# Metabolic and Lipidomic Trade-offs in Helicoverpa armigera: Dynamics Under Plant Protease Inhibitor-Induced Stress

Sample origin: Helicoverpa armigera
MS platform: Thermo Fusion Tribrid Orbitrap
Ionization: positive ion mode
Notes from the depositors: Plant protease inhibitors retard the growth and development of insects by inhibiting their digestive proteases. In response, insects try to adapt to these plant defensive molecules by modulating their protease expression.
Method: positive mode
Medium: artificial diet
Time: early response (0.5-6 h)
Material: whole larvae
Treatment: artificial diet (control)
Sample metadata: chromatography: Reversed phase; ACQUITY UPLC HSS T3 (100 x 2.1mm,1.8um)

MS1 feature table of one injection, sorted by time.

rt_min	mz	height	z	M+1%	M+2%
6.41	310.310	9.4e4	-	-	-
6.41	442.425	7.6e4	-	-	-
6.41	422.303	6.3e4	1	34	-
6.41	546.416	5.2e4	-	-	-
6.41	387.304	4.8e4	-	-	-
6.41	429.405	4.5e4	-	-	-
6.44	537.334	2.4e5	1	37	-
6.44	517.367	1.1e5	1	27	-
6.44	334.310	5.8e4	-	-	-
6.44	395.277	5.4e4	-	-	-
6.44	556.860	4.5e4	-	-	-
6.47	409.292	2.4e5	1	29	-
6.47	518.315	1.8e5	1	32	-
6.47	424.282	1.6e5	1	28	-
6.47	455.334	1.5e5	-	-	-
6.47	431.384	1.4e5	1	21	-
6.47	340.394	8.6e4	-	-	-
6.47	266.173	8.3e4	-	-	-
6.47	566.889	8.1e4	-	-	-
6.47	362.303	7.3e4	-	-	-
6.50	430.364	2.1e5	1	29	-
6.50	367.282	6.8e4	-	-	-
6.53	453.330	4.5e4	-	-	-
6.56	830.555	6.4e5	1	49	-
6.56	531.366	1.0e5	1	38	-
6.56	424.897	7.3e4	-	-	-
6.56	226.951	7.1e4	-	-	-
6.56	526.411	6.4e4	1	38	-
6.56	309.203	5.4e4	-	-	-
6.56	559.447	4.6e4	-	-	-
6.59	537.392	2.9e5	1	38	-
6.59	430.914	1.5e5	-	-	-
6.59	634.876	6.0e4	-	-	-
6.59	553.366	5.9e4	1	31	-
6.59	492.884	5.1e4	-	-	-
6.62	565.365	9.0e5	1	28	4
6.62	328.321	3.1e5	1	19	-
6.62	543.383	2.4e5	1	31	-
6.62	413.319	7.7e4	-	-	-
6.62	581.339	6.7e4	-	-	-
6.62	350.303	5.3e4	-	-	-
6.65	325.310	1.0e5	-	-	-
6.65	637.306	5.7e4	1	31	-
6.65	654.332	4.7e4	1	43	-
6.68	351.325	4.5e4	-	-	-
6.71	552.402	6.2e5	1	29	-
6.71	723.552	1.3e5	-	-	-
6.71	293.247	6.6e4	-	-	-
6.71	702.864	4.6e4	-	-	-
6.77	565.293	8.6e4	1	36	-
6.77	381.336	4.7e4	-	-	-
6.80	549.319	4.5e5	1	35	7
6.80	579.270	9.1e4	-	-	-
6.80	571.374	7.4e4	1	36	-
6.80	715.245	4.3e4	-	-	-
6.83	685.465	4.8e5	1	44	-
6.83	672.490	1.9e5	-	-	-
6.83	495.366	1.3e5	1	35	-
6.83	647.258	1.2e5	1	27	-
6.83	572.395	9.1e4	-	-	-
6.83	828.563	4.6e4	-	-	-
6.86	836.542	1.2e6	1	50	-
6.86	680.510	8.0e5	1	45	-
6.86	689.497	6.7e5	1	42	10
6.86	415.342	5.2e5	1	27	-
6.86	450.379	4.9e5	1	25	-
6.86	521.381	3.0e5	1	26	-
6.86	518.405	2.8e5	1	34	-
6.86	471.308	2.1e5	1	26	-
6.86	511.283	2.0e5	1	28	-
6.86	433.352	1.9e5	1	27	-
6.86	852.537	1.5e5	1	56	-
6.86	642.302	9.8e4	-	-	-
6.86	678.494	9.7e4	-	-	-
6.86	646.445	9.4e4	-	-	-
6.86	556.421	7.3e4	-	-	-
6.86	481.389	7.2e4	-	-	-
6.86	678.471	6.2e4	-	-	-
6.86	904.529	6.2e4	-	-	-
6.86	709.536	5.7e4	1	57	-
6.86	578.418	5.6e4	-	-	-
6.86	635.500	4.9e4	-	-	-
6.86	483.368	4.6e4	-	-	-
6.86	490.410	4.5e4	-	-	-
6.86	811.531	4.4e4	-	-	-
6.89	549.376	1.2e6	1	32	6
6.89	923.505	8.9e5	1	50	-
6.89	573.451	8.2e5	1	39	5
6.89	544.421	7.4e5	1	31	4
6.89	834.526	6.9e5	1	48	-
6.89	613.483	5.0e5	-	-	-
6.89	591.462	4.8e5	1	43	-
6.89	523.361	4.6e5	1	29	-
6.89	635.426	4.2e5	1	39	-
6.89	571.358	4.0e5	1	29	-
6.89	940.532	4.0e5	1	53	14
6.89	614.485	3.3e5	-	-	-
6.89	284.295	2.6e5	1	20	-
6.89	945.487	2.2e5	1	50	-
6.89	772.513	2.1e5	1	55	-
